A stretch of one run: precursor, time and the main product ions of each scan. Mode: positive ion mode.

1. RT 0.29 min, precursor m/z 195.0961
95.039 : 0.24
95.045 : 0.45
95.051 : 0.41
95.057 : 0.19
95.070 : 0.17
95.076 : 0.37
95.082 : 0.40
95.088 : 0.17
105.073 : 0.54
107.009 : 0.17
107.081 : 0.48
109.068 : 0.17
110.012 : 0.19
110.032 : 0.20
115.058 : 1.00
117.063 : 0.67
119.078 : 0.29
120.057 : 0.28
121.068 : 0.16
123.047 : 0.55
134.061 : 0.43

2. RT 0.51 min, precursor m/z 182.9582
94.983 : 0.31
94.989 : 0.51
94.995 : 0.35
97.049 : 0.35
97.055 : 0.44
97.062 : 0.25
99.024 : 0.29
99.030 : 0.31
100.025 : 0.29
100.031 : 0.79
100.037 : 1.00
100.044 : 0.59
100.050 : 0.26
104.995 : 0.31
105.001 : 0.25
108.995 : 0.29
109.002 : 0.56
109.009 : 0.46
112.996 : 0.21
113.003 : 0.53
113.010 : 0.56
113.017 : 0.25
115.010 : 0.47
115.017 : 0.43
115.986 : 0.25
115.993 : 0.40
116.000 : 0.26
118.033 : 0.22
118.040 : 0.26
132.010 : 0.24
155.022 : 0.37
155.030 : 0.38
155.885 : 0.24

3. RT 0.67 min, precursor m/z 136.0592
110.045 : 1.00
110.052 : 0.94

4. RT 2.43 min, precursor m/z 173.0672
106.058 : 0.65
108.076 : 0.78
114.086 : 0.70
128.092 : 0.68
132.047 : 0.76
141.063 : 1.00

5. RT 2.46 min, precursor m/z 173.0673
107.120 : 0.65
114.086 : 0.65
121.047 : 1.00
128.020 : 0.54

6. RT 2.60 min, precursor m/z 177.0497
98.027 : 0.33
98.034 : 0.47
98.040 : 0.27
103.051 : 0.41
104.053 : 0.52
105.073 : 0.38
108.095 : 0.52
118.054 : 0.36
137.063 : 1.00
159.025 : 0.34

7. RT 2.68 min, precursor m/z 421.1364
95.039 : 0.23
95.045 : 0.36
95.051 : 0.27
100.069 : 0.23
100.075 : 0.27
109.062 : 0.25
109.068 : 0.22
121.047 : 0.21
121.054 : 0.63
121.061 : 1.00
121.068 : 0.87
121.075 : 0.50
121.082 : 0.21
122.055 : 0.30
122.062 : 0.43
122.069 : 0.37
122.076 : 0.28
122.083 : 0.27
122.090 : 0.25
123.040 : 0.17
125.048 : 0.23
125.055 : 0.43
125.063 : 0.37
145.066 : 0.24
145.073 : 0.24
145.081 : 0.18
170.095 : 0.18
195.088 : 0.23
195.097 : 0.24
198.098 : 0.20
215.101 : 0.18
279.152 : 0.28
279.163 : 0.23
411.665 : 0.40
411.691 : 0.42
411.768 : 0.28

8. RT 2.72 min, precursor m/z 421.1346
95.045 : 0.60
95.051 : 0.67
95.057 : 0.36
107.048 : 0.36
107.055 : 0.36
115.072 : 0.51
115.078 : 0.43
121.054 : 0.61
121.061 : 0.84
121.068 : 0.61
122.062 : 0.35
122.069 : 0.45
122.076 : 0.45
137.026 : 0.44
145.066 : 0.44
146.062 : 0.47
146.070 : 0.36
149.094 : 0.35
151.062 : 0.66
151.070 : 0.90
151.078 : 0.76
151.086 : 0.35
163.103 : 0.38
171.024 : 0.49
171.032 : 0.38
176.103 : 0.51
176.111 : 0.47
195.088 : 0.43
202.087 : 0.35
202.096 : 0.49
211.087 : 0.36
250.121 : 0.36
361.107 : 0.38
411.665 : 0.82
411.691 : 1.00
411.768 : 0.82

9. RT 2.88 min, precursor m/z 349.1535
95.082 : 0.27
105.066 : 0.31
107.002 : 0.33
109.055 : 0.32
109.062 : 0.26
113.057 : 0.31
121.054 : 0.38
121.061 : 0.47
136.076 : 0.39
136.084 : 0.50
136.091 : 0.29
145.916 : 0.26
153.091 : 0.31
156.083 : 0.32
156.091 : 0.41
161.049 : 0.26
161.057 : 0.27
166.061 : 0.28
171.132 : 0.26
172.097 : 0.35
195.079 : 0.29
195.088 : 0.31
195.097 : 0.30
196.110 : 0.40
196.119 : 0.47
196.127 : 0.27
211.087 : 0.27
211.096 : 0.29
213.085 : 0.27
214.115 : 0.41
214.124 : 0.62
214.133 : 0.47
250.141 : 0.30
253.083 : 0.27
349.150 : 1.00

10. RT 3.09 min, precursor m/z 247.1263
97.080 : 0.28
98.059 : 0.32
105.066 : 1.00
107.087 : 0.44
115.051 : 0.25
119.085 : 0.61
129.086 : 0.26
131.049 : 0.52
131.078 : 0.35
133.100 : 0.31
135.078 : 0.59
144.088 : 0.63
145.066 : 0.32
145.104 : 0.38
147.115 : 0.25
160.124 : 0.27
161.090 : 0.29
179.039 : 0.40
186.050 : 0.28
187.108 : 0.25
211.078 : 0.25

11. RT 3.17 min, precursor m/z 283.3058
97.055 : 0.54
97.062 : 0.64
97.068 : 0.36
99.074 : 0.43
99.080 : 0.43
105.066 : 0.41
107.081 : 0.37
109.095 : 0.38
109.101 : 0.55
109.108 : 0.42
110.065 : 0.35
110.072 : 0.44
114.983 : 0.33
114.990 : 0.33
118.939 : 0.37
118.946 : 0.42
119.078 : 0.79
119.085 : 1.00
119.091 : 0.62
125.013 : 0.33
140.016 : 0.36
140.024 : 0.33
145.066 : 0.34
146.024 : 0.60
146.031 : 0.52
149.094 : 0.35
157.093 : 0.33
158.097 : 0.33
166.962 : 0.33
187.134 : 0.35
187.143 : 0.48
187.151 : 0.37
213.047 : 0.34
223.082 : 0.36
223.091 : 0.41
223.101 : 0.36

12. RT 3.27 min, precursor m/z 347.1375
95.076 : 0.37
95.082 : 0.54
95.088 : 0.39
97.062 : 0.46
97.068 : 0.41
105.066 : 1.00
111.080 : 0.74
117.069 : 0.47
123.040 : 0.34
137.056 : 0.35
143.076 : 0.50
147.077 : 0.53
147.108 : 0.42
157.093 : 0.84
158.105 : 0.98
159.105 : 0.40
160.116 : 0.92
172.081 : 0.34
172.106 : 0.41
172.139 : 0.40
189.129 : 0.41
215.092 : 0.59
241.074 : 0.41

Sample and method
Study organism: Fungi
Instrument: micrOTOF
Preparation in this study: Crude extracts of fungal pure cultures analysed by UPLC-HR-ESI-MS/MS on a micrOTOF instrument.
Setting: root endosphere of plants, Europe
Material: crude extract of pure culture
Method: UPLC-HR-ESI-MS/MS micrOTOF
Dataset: Metabolomics-based chemotaxonomy of root endophytic fungi - UPLC-HR-ESI-MS/MS dataset
Keywords: Endophytes, Fungi
